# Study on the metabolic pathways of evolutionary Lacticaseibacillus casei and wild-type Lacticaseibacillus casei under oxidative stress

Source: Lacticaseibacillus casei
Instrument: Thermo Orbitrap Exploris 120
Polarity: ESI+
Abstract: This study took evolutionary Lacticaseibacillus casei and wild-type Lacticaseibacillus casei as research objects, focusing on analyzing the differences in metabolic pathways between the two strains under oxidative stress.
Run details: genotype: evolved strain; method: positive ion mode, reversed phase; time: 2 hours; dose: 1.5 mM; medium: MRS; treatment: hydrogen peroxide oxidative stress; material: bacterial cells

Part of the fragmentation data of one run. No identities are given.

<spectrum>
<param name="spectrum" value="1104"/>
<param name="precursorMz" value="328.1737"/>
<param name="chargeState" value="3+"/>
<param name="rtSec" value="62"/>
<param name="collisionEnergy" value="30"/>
<mass_to_charge>115.0864 127.0865 129.1023 136.0755 175.1190 255.1449 429.2092 440.2254 457.2515 543.2903</mass_to_charge>
<height>26 32 40 22 51 25 100 94 35 27</height>
</spectrum>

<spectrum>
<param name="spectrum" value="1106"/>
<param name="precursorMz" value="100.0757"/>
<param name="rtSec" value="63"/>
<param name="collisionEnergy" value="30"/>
<mass_to_charge>100.0395 100.0756</mass_to_charge>
<height>1 100</height>
</spectrum>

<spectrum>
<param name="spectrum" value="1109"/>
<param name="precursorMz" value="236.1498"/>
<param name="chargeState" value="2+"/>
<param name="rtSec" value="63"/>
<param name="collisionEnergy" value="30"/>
<mass_to_charge>70.0651 72.0808 84.0444 84.0808 86.0964 115.0865 129.1022 130.0498 227.1023 228.1706</mass_to_charge>
<height>82 23 35 35 12 11 100 37 15 12</height>
</spectrum>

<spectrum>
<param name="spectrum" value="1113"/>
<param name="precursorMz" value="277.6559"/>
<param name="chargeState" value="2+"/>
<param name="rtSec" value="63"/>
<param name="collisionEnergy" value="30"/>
<mass_to_charge>70.0651 127.0865 155.0814 175.1188 249.1451 255.1449 329.1933 383.2046 400.2303 401.2325</mass_to_charge>
<height>100 70 25 10 14 14 24 7 72 12</height>
</spectrum>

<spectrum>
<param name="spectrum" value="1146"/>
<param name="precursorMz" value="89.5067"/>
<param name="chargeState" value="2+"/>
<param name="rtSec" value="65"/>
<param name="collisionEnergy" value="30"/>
<mass_to_charge>42.0338 44.0495 68.9935 77.9988 78.5003 82.9966 87.0040 89.5067 113.9636 131.9743</mass_to_charge>
<height>13 53 7 100 5 8 80 7 45 10</height>
</spectrum>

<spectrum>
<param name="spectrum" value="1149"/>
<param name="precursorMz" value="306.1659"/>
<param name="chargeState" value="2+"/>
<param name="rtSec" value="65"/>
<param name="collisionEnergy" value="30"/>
<mass_to_charge>70.0651 72.0808 86.0964 120.0655 127.0866 159.1128 187.1076 193.0811 201.1234 207.0973</mass_to_charge>
<height>18 25 25 12 8 100 27 9 10 10</height>
</spectrum>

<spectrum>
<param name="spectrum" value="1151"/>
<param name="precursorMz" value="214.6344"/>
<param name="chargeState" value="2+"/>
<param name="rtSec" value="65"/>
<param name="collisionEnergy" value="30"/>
<mass_to_charge>55.0543 70.0651 72.0808 127.0865 129.1022 175.1189 272.1715 312.1661 329.1933 330.1964</mass_to_charge>
<height>6 8 100 7 4 21 8 4 33 5</height>
</spectrum>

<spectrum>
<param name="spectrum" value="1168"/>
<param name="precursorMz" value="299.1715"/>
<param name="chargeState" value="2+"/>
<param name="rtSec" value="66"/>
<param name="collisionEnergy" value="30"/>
<mass_to_charge>70.0652 101.0709 129.0658 235.1420 244.1654 282.1337 301.1869 372.2241 469.2771 526.2979</mass_to_charge>
<height>100 35 33 55 30 38 48 50 29 34</height>
</spectrum>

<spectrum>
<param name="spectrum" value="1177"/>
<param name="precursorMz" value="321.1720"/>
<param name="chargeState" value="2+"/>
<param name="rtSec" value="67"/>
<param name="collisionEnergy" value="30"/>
<mass_to_charge>70.0652 117.0658 127.0867 141.1023 145.0608 249.1452 329.1934 400.2304 401.2334 497.2836</mass_to_charge>
<height>100 18 18 16 14 48 37 84 14 22</height>
</spectrum>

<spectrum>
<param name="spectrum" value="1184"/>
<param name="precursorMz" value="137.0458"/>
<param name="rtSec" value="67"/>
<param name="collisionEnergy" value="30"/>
<mass_to_charge>121.0647 137.0457</mass_to_charge>
<height>5 100</height>
</spectrum>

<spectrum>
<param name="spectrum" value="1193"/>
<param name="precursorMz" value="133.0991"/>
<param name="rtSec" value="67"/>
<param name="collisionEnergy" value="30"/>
<mass_to_charge>70.0733 86.0964 87.0997</mass_to_charge>
<height>3 41 100</height>
</spectrum>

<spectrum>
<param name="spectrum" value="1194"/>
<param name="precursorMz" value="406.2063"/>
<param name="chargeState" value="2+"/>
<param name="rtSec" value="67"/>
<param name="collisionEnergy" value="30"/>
<mass_to_charge>86.0600 137.0457 187.1076 197.1034 357.1768 427.2413 455.2365 597.3100 625.3047 626.3062</mass_to_charge>
<height>12 100 58 9 9 25 21 25 40 9</height>
</spectrum>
